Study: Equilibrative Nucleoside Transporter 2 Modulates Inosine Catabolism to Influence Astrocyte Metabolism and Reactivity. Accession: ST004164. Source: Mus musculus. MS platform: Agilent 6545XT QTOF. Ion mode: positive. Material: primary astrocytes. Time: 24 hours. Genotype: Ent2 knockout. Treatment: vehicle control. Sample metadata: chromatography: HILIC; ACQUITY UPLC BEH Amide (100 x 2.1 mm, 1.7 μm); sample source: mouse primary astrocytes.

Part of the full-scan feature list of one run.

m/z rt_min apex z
1224.666 8.13 3.7e2 -
1074.710 8.13 3.2e2 -
100.075 8.13 2.6e2 -
1071.459 8.14 1.5e3 -
1071.334 8.14 1.1e3 -
909.829 8.14 1.1e3 -
819.347 8.14 3.4e2 -
952.298 8.15 1.7e3 1
716.473 8.15 4.6e2 -
781.334 8.15 4.6e2 -
716.391 8.15 3.8e2 -
857.068 8.15 3.4e2 -
959.402 8.15 3.3e2 -
910.053 8.15 8.8e2 -
819.247 8.15 5.2e2 -
1224.523 8.15 3.8e2 -
744.590 8.15 3.5e2 -
714.810 8.16 1.4e3 -
1071.710 8.16 1.3e3 -
910.162 8.16 7.8e2 -
955.409 8.16 6.8e2 -
1074.081 8.16 6.1e2 -
956.738 8.16 5.5e2 -
819.148 8.16 5.2e2 -
859.769 8.16 4.3e2 -
859.869 8.16 3.4e2 -
857.971 8.16 3.4e2 -
818.847 8.16 3.3e2 -
125.071 8.16 2.5e2 -
910.275 8.17 6.0e2 -
957.296 8.17 4.8e2 -
957.072 8.17 4.4e2 3
1023.429 8.17 4.4e2 -
1224.380 8.17 3.8e2 -
1224.236 8.17 3.3e2 -
857.671 8.18 1.0e3 -
1071.960 8.18 7.7e2 -
819.047 8.18 5.7e2 -
859.467 8.18 4.8e2 -
715.061 8.18 4.5e2 -
952.967 8.19 1.5e3 -
779.975 8.19 8.8e2 -
781.881 8.19 5.2e2 -
111.080 8.19 5.2e2 -
250.987 8.19 3.1e2 -
1074.332 8.20 6.1e2 -
953.300 8.20 3.7e2 -
113.115 8.20 3.2e2 -
1224.523 8.20 3.3e2 -
127.075 8.20 2.9e2 -
716.560 8.21 4.1e2 -
130.159 8.22 3.8e2 -
155.070 8.22 2.6e2 -
781.518 8.24 8.6e2 -
91.054 8.25 4.8e2 -
139.075 8.27 4.1e2 -
251.981 8.27 2.8e2 -
315.239 8.28 5.8e2 -
165.054 8.30 2.8e2 -
107.086 8.34 2.5e2 -
90.110 8.35 3.7e2 -
779.978 8.35 3.7e2 -
153.091 8.35 3.1e2 -
304.898 8.35 2.6e2 -
156.961 8.36 3.2e2 -
155.069 8.38 3.8e2 -
79.054 8.38 3.0e2 -
142.142 8.39 4.0e2 -
132.076 8.39 3.9e2 -
103.086 8.40 4.9e2 -
122.096 8.41 3.1e2 -
129.102 8.43 2.6e2 -
195.138 8.43 2.6e2 -
140.126 8.44 2.9e2 -
108.080 8.44 2.6e2 -
137.096 8.45 2.8e2 -
421.328 8.45 3.2e2 -
250.986 8.46 3.5e2 -
375.097 8.47 3.4e2 -
55.054 8.48 4.7e2 -
128.070 8.48 3.2e2 -
109.064 8.50 3.9e2 -
84.045 8.50 2.7e2 -
125.071 8.51 4.1e2 -
100.075 8.51 2.6e2 -
902.202 8.52 4.7e2 -
826.851 8.52 4.5e2 -
763.400 8.52 4.1e2 -
763.247 8.52 3.2e2 -
827.018 8.54 4.4e2 -
183.102 8.54 3.0e2 -
129.102 8.54 2.4e2 -
93.070 8.56 7.8e2 -
992.320 8.56 4.1e2 -
130.159 8.56 3.3e2 -
99.099 8.57 4.4e2 -
91.054 8.61 3.8e2 -
128.126 8.61 3.3e2 -
763.479 8.62 4.6e2 -
709.016 8.62 3.8e2 -
111.080 8.63 4.2e2 -
90.110 8.64 3.1e2 -
826.767 8.65 4.4e2 -
708.947 8.65 3.4e2 -
156.961 8.65 3.0e2 -
79.054 8.66 3.2e2 -
320.874 8.67 2.7e2 -
901.928 8.68 6.4e2 -
113.109 8.68 5.8e2 -
399.346 8.68 3.9e2 -
991.819 8.68 3.7e2 -
127.074 8.70 3.3e2 -
421.328 8.70 3.1e2 -
304.898 8.70 3.7e2 -
205.035 8.70 3.2e2 -
132.077 8.70 3.2e2 -
153.091 8.70 3.1e2 -
763.402 8.71 4.1e2 -
992.219 8.72 5.1e2 -
139.075 8.73 4.1e2 -
991.919 8.74 5.0e2 -
901.745 8.74 4.4e2 -
826.768 8.74 3.5e2 -
992.323 8.75 5.4e2 -
111.080 8.75 4.4e2 -
99.099 8.75 3.5e2 -
130.159 8.75 3.0e2 -
827.017 8.75 3.0e2 -
100.075 8.77 2.7e2 -
125.071 8.78 3.1e2 -
111.044 8.79 3.0e2 -
200.094 8.80 4.1e2 -
142.142 8.81 3.8e2 -
121.064 8.81 3.0e2 -
119.088 8.81 2.9e2 -
195.138 8.84 2.8e2 -
84.045 8.85 2.5e2 -
90.110 8.85 2.8e2 -
992.321 8.86 5.4e2 -
105.103 8.87 6.6e2 -
902.110 8.87 6.0e2 -
902.202 8.87 4.5e2 -
114.092 8.87 3.7e2 -
763.326 8.87 3.2e2 -
155.069 8.87 3.0e2 -
127.074 8.88 4.2e2 -
763.482 8.88 3.4e2 -
901.837 8.89 6.4e2 -
902.019 8.90 8.1e2 -
205.034 8.90 2.9e2 -
994.314 8.90 2.5e2 -
156.146 8.91 2.9e2 -
157.133 8.92 5.5e2 -
992.019 8.92 5.2e2 -
511.198 8.92 5.1e2 -
763.402 8.92 4.0e2 -
261.191 8.92 3.8e2 -
109.064 8.93 4.1e2 -
686.282 8.94 9.2e2 -
991.920 8.94 5.0e2 -
827.020 8.94 3.2e2 -
707.261 8.95 6.7e2 -
130.159 8.95 3.6e2 -
1102.130 8.95 2.9e2 -
263.145 8.96 1.1e3 -
687.280 8.96 3.1e2 -
128.070 8.96 3.0e2 -
114.092 8.98 3.0e2 -
99.099 8.99 4.2e2 -
143.154 8.99 4.1e2 -
156.961 8.99 3.7e2 -
137.097 8.99 3.0e2 -
992.120 9.00 6.0e2 -
79.054 9.00 3.3e2 -
165.053 9.00 2.6e2 -
275.207 9.00 1.2e3 -
111.080 9.00 4.7e2 -
153.138 9.00 3.7e2 -
153.091 9.00 3.2e2 -
86.060 9.01 1.0e3 -
901.745 9.01 4.2e2 -
177.094 9.02 3.6e2 -
100.075 9.02 3.0e2 -
147.168 9.05 4.1e2 -
132.076 9.05 3.0e2 -
129.102 9.07 2.4e2 -
225.131 9.08 6.7e2 -
79.054 9.08 3.8e2 -
400.648 9.10 6.3e2 -
320.873 9.15 2.6e2 -
992.222 9.15 3.5e2 -
421.328 9.15 2.9e2 -
139.075 9.16 3.6e2 -
111.080 9.18 4.3e2 -
1112.281 9.18 3.3e2 -
99.099 9.18 2.8e2 -
122.096 9.20 2.9e2 -
130.159 9.25 2.9e2 -
1112.370 9.25 3.4e2 -
337.141 9.27 2.8e2 -
